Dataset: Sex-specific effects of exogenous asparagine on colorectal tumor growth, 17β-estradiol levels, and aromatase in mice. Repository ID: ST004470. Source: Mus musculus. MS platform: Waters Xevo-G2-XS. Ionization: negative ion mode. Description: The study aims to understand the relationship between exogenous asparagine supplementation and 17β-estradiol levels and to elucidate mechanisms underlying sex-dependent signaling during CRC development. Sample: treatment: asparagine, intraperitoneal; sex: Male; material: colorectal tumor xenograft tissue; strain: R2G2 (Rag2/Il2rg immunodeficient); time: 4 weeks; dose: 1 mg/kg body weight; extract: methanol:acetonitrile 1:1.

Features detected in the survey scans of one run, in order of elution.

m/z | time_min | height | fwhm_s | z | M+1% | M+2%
874.684 | 10.63 | 1.1e3 | 5 | - | - | -
699.474 | 10.64 | 2.7e3 | 17 | - | - | -
283.263 | 10.64 | 1.4e3 | 2 | - | - | -
702.498 | 10.64 | 1.2e3 | 9 | - | - | -
744.551 | 10.66 | 2.7e3 | 24 | - | - | -
875.688 | 10.66 | 1.4e3 | 10 | - | - | -
804.577 | 10.66 | 1.2e3 | 8 | - | - | -
766.534 | 10.68 | 1.2e3 | 55 | - | - | -
874.676 | 10.68 | 1.3e3 | 3 | - | - | -
281.244 | 10.69 | 2.0e3 | 2 | - | - | -
117.927 | 10.69 | 1.4e3 | 37 | - | - | -
728.004 | 10.70 | 1.3e3 | 16 | - | - | -
811.682 | 10.72 | 1.6e3 | 9 | - | - | -
293.177 | 10.73 | 2.1e3 | 41 | - | - | -
728.561 | 10.75 | 1.5e3 | 3 | - | - | -
745.551 | 10.75 | 1.1e3 | 2 | - | - | -
255.229 | 10.75 | 1.9e3 | 11 | - | - | -
856.683 | 10.76 | 2.5e3 | 67 | - | - | -
804.570 | 10.76 | 1.4e3 | 40 | - | - | -
859.700 | 10.76 | 1.1e3 | 7 | - | - | -
873.674 | 10.77 | 2.4e3 | 41 | - | - | -
722.509 | 10.78 | 1.3e3 | 19 | - | - | -
281.247 | 10.78 | 1.9e3 | 4 | - | - | -
821.563 | 10.78 | 1.1e3 | 14 | - | - | -
743.537 | 10.79 | 1.6e3 | 18 | - | - | -
857.685 | 10.80 | 1.5e3 | 26 | - | - | -
874.677 | 10.81 | 1.4e3 | 17 | - | - | -
283.260 | 10.82 | 1.5e3 | 10 | - | - | -
255.229 | 10.83 | 1.9e3 | 8 | - | - | -
723.982 | 10.83 | 1.2e3 | 3 | - | - | -
858.694 | 10.86 | 1.2e3 | 31 | - | - | -
397.220 | 10.86 | 1.1e3 | 5 | - | - | -
826.668 | 10.86 | 1.3e3 | 9 | - | - | -
859.690 | 10.86 | 1.1e3 | 23 | - | - | -
811.682 | 10.91 | 1.4e3 | 20 | - | - | -
283.263 | 10.93 | 1.6e3 | 9 | - | - | -
810.675 | 10.93 | 2.5e3 | 21 | - | - | -
875.684 | 10.94 | 1.4e3 | 17 | - | - | -
397.225 | 10.95 | 1.3e3 | 45 | 1 | 24 | -
745.549 | 10.95 | 1.1e3 | 8 | - | - | -
311.166 | 10.95 | 3.9e3 | 53 | - | - | -
750.532 | 10.95 | 1.5e3 | 3 | - | - | -
857.684 | 10.95 | 1.4e3 | 36 | - | - | -
826.667 | 10.99 | 1.4e3 | 2 | - | - | -
255.229 | 11.01 | 2.3e3 | 9 | 1 | 19 | -
872.675 | 11.01 | 1.1e3 | 27 | - | - | -
281.247 | 11.01 | 2.4e3 | 16 | - | - | -
889.668 | 11.04 | 1.2e3 | 11 | - | - | -
283.263 | 11.07 | 1.4e3 | 3 | - | - | -
875.685 | 11.07 | 1.1e3 | 4 | - | - | -
728.004 | 11.07 | 1.5e3 | 15 | - | - | -
702.494 | 11.10 | 1.1e3 | 6 | - | - | -
875.680 | 11.10 | 1.1e3 | 19 | - | - | -
279.229 | 11.11 | 1.1e3 | 8 | - | - | -
750.539 | 11.12 | 1.5e3 | 16 | - | - | -
874.679 | 11.12 | 1.4e3 | 23 | - | - | -
739.499 | 11.13 | 1.7e3 | 3 | - | - | -
265.143 | 11.14 | 5.1e3 | 2 | - | - | -
283.260 | 11.15 | 1.4e3 | 3 | 1 | 29 | -
743.537 | 11.16 | 1.6e3 | 18 | - | - | -
265.147 | 11.19 | 5.1e3 | 39 | - | - | -
279.232 | 11.19 | 1.1e3 | 11 | - | - | -
745.554 | 11.21 | 1.2e3 | 10 | - | - | -
821.563 | 11.22 | 1.2e3 | 19 | - | - | -
255.229 | 11.23 | 2.0e3 | 13 | - | - | -
265.143 | 11.24 | 5.0e3 | 3 | - | - | -
281.247 | 11.24 | 2.3e3 | 5 | - | - | -
283.260 | 11.26 | 1.8e3 | 7 | - | - | -
872.681 | 11.26 | 1.2e3 | 4 | - | - | -
873.676 | 11.28 | 1.9e3 | 35 | - | - | -
740.514 | 11.29 | 1.4e3 | 11 | - | - | -
745.559 | 11.29 | 1.2e3 | 3 | - | - | -
739.506 | 11.30 | 1.4e3 | 3 | - | - | -
265.147 | 11.32 | 5.0e3 | 5 | - | - | -
728.554 | 11.33 | 1.7e3 | 43 | - | - | -
283.260 | 11.33 | 1.6e3 | 4 | - | - | -
279.229 | 11.33 | 1.3e3 | 5 | - | - | -
874.690 | 11.33 | 1.1e3 | 3 | - | - | -
745.560 | 11.34 | 1.2e3 | 6 | - | - | -
810.685 | 11.34 | 1.2e3 | 2 | - | - | -
281.244 | 11.39 | 2.5e3 | 2 | 1 | 25 | -
279.232 | 11.41 | 1.1e3 | 5 | - | - | -
281.247 | 11.41 | 2.7e3 | 4 | 1 | 23 | -
827.680 | 11.43 | 1.2e3 | 4 | - | - | -
728.549 | 11.44 | 1.6e3 | 5 | - | - | -
889.668 | 11.44 | 1.3e3 | 39 | - | - | -
874.684 | 11.45 | 1.2e3 | 13 | 1 | 84 | -
804.575 | 11.46 | 1.3e3 | 18 | - | - | -
745.550 | 11.47 | 1.3e3 | 5 | - | - | -
778.560 | 11.48 | 1.3e3 | 46 | - | - | -
698.477 | 11.49 | 1.4e3 | 2 | - | - | -
283.263 | 11.51 | 2.6e3 | 9 | - | - | -
872.675 | 11.51 | 1.3e3 | 57 | - | - | -
728.557 | 11.52 | 1.8e3 | 9 | - | - | -
722.514 | 11.52 | 1.6e3 | 4 | - | - | -
745.558 | 11.52 | 1.1e3 | 2 | - | - | -
810.677 | 11.54 | 1.2e3 | 26 | - | - | -
766.536 | 11.55 | 1.2e3 | 18 | - | - | -
728.004 | 11.56 | 1.5e3 | 37 | - | - | -
739.503 | 11.56 | 1.7e3 | 35 | 2 | 58 | -
